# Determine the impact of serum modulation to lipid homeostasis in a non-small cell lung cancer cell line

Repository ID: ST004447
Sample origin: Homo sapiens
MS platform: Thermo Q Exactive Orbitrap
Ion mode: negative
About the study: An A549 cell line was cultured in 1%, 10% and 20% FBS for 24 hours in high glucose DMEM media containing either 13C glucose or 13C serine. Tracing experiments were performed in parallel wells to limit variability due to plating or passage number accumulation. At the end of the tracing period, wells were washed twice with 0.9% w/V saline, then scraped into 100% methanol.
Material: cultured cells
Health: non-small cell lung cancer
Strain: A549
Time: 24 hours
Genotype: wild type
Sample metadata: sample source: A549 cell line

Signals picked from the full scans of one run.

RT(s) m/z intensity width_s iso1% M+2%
3 1081.232 4.4e4 10 - -
4 215.868 8.1e4 4 - -
4 336.859 7.0e4 2 - -
4 326.903 5.7e4 5 - -
5 885.169 1.1e5 15 - -
5 949.183 9.1e4 14 - -
5 1078.217 4.8e4 13 - -
5 231.932 7.6e4 5 - -
6 821.154 1.3e5 16 - -
9 235.926 1.6e5 2 - -
9 1023.235 4.9e4 32 - -
15 1110.103 5.8e4 23 - -
15 1175.111 1.7e5 22 - -
16 1173.113 1.4e5 22 - -
16 921.053 7.2e4 23 - -
16 918.061 6.0e4 22 - -
16 1089.094 4.7e4 20 - -
17 727.014 7.0e4 23 - -
17 1176.115 5.4e4 24 110 -
18 961.067 5.5e4 23 32 -
18 831.041 4.7e4 23 - -
18 919.055 2.3e5 22 27 -
18 1109.100 1.6e5 23 - -
18 1023.083 4.9e4 22 - -
19 789.030 1.3e5 23 - -
19 793.025 5.0e4 21 - -
20 981.072 2.0e5 23 - -
20 1045.085 2.0e5 22 32 100
20 725.016 6.4e4 22 23 -
20 1174.116 5.8e4 23 - -
20 897.052 5.6e4 23 30 45
20 1025.080 5.3e4 23 - -
20 833.038 5.2e4 22 - -
20 895.055 5.0e4 23 - -
20 983.070 2.3e5 22 29 34
20 1111.098 1.9e5 23 35 32
20 853.044 1.8e5 23 27 110
20 791.027 1.3e5 23 - -
22 917.058 2.1e5 23 - -
22 857.040 6.8e4 22 31 -
